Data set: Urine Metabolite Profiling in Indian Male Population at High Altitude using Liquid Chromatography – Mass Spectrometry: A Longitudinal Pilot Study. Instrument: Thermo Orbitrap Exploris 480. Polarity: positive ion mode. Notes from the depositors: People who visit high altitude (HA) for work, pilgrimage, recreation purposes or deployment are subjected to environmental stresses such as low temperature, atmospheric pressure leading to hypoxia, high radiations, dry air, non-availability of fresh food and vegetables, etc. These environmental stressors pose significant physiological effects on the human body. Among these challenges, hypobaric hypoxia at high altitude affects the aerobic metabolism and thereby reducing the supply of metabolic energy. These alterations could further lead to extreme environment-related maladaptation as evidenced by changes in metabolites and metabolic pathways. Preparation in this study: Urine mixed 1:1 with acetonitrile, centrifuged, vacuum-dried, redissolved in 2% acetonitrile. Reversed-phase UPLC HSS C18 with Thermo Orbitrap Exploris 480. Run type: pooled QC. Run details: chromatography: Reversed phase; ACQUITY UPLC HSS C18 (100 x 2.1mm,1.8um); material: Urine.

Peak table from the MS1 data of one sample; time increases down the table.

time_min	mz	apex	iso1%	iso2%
4.41	238.1188	5.9e6	-	-
4.41	511.2513	4.5e6	-	-
4.41	168.1132	3.9e6	-	-
4.41	362.1085	3.7e6	-	-
4.41	210.1238	3.0e6	-	-
4.41	115.0753	3.0e6	-	-
4.41	629.2301	2.6e6	-	-
4.41	151.0866	2.6e6	-	-
4.41	290.1058	2.5e6	-	-
4.43	369.1507	7.7e6	-	-
4.43	291.1076	4.2e6	-	-
4.43	201.1235	3.8e6	-	-
4.43	133.0860	3.5e6	-	-
4.43	252.1344	3.0e6	-	-
4.43	301.1760	2.7e6	-	-
4.43	345.0818	2.3e6	-	-
4.44	150.0550	1.7e7	-	-
4.44	132.0444	1.6e7	-	-
4.44	229.1184	1.4e7	12	-
4.44	572.2088	9.3e6	27	-
4.44	530.1841	8.9e6	20	-
4.44	343.1138	8.9e6	14	-
4.44	196.0461	7.6e6	-	-
4.44	348.0692	7.4e6	16	-
4.44	327.1551	6.6e6	-	-
4.44	333.0753	4.5e6	-	-
4.44	385.2336	4.2e6	-	-
4.44	397.1212	3.1e6	-	-
4.44	201.0329	2.8e6	-	-
4.44	240.1232	2.6e6	-	-
4.44	136.0618	2.6e6	-	-
4.44	368.0979	2.5e6	-	-
4.46	286.1400	1.8e7	12	-
4.46	329.1201	1.0e7	11	-
4.46	238.0567	9.9e6	8	6
4.46	266.0516	9.4e6	-	-
4.46	197.1285	9.0e6	-	-
4.46	306.0442	8.3e6	-	-
4.46	261.0906	4.6e6	-	-
4.46	315.1552	3.9e6	-	-
4.48	216.1231	8.6e6	-	-
4.48	163.0503	8.3e6	-	-
4.48	399.2130	7.8e6	-	-
4.48	307.1265	7.2e6	-	-
4.48	268.1181	6.8e6	-	-
4.48	182.0754	5.1e6	-	-
4.48	267.1341	4.8e6	-	-
4.48	239.1490	4.3e6	-	-
4.48	151.0754	4.3e6	-	-
4.48	124.0393	4.2e6	-	-
4.48	182.0580	2.8e6	-	-
4.49	302.1600	1.4e7	14	-
4.49	164.0377	8.1e6	-	-
4.49	197.0921	6.9e6	-	-
4.49	269.1497	5.2e6	-	-
4.49	348.1767	4.7e6	-	-
4.49	142.0863	3.5e6	-	-
4.49	234.0795	3.2e6	-	-
4.49	362.1448	3.1e6	-	-
4.49	113.0597	2.9e6	-	-
4.51	474.1735	1.7e7	24	-
4.51	311.1602	5.9e6	-	-
4.51	165.0546	5.5e6	-	-
4.51	394.1347	5.4e6	-	-
4.51	280.0487	4.3e6	-	-
4.51	156.1132	3.9e6	-	-
4.51	383.2180	3.7e6	-	-
4.51	338.0871	3.7e6	-	-
4.51	200.0918	3.5e6	-	-
4.51	122.0271	3.0e6	-	-
4.51	243.1229	2.9e6	-	-
4.51	321.1810	2.8e6	-	-
4.51	207.1014	2.3e6	-	-
4.51	423.1987	2.3e6	-	-
4.52	229.1548	2.1e7	13	-
4.52	288.1806	1.5e7	-	-
4.52	203.0915	1.4e7	-	-
4.52	192.1053	8.3e6	-	-
4.52	298.1861	7.4e6	-	-
4.52	294.1007	6.7e6	-	-
4.52	395.0943	5.5e6	-	-
4.52	244.1544	4.9e6	-	-
4.52	243.1704	3.7e6	-	-
4.52	128.1070	3.4e6	-	-
4.52	147.0765	3.1e6	-	-
4.52	253.1158	2.4e6	-	-
4.52	488.1521	2.3e6	-	-
4.54	435.2242	1.9e7	-	-
4.54	253.1283	9.7e6	-	-
4.54	150.0549	8.1e6	-	-
4.54	274.1650	6.3e6	-	-
4.54	598.2242	5.7e6	-	-
4.54	208.1445	5.1e6	-	-
4.54	316.1756	4.9e6	-	-
4.54	727.2486	4.8e6	-	-
4.54	132.1019	3.7e6	-	-
4.54	498.1908	3.4e6	-	-
4.54	290.1964	3.3e6	-	-
4.54	206.0944	3.2e6	-	-
4.54	467.1123	3.2e6	-	-
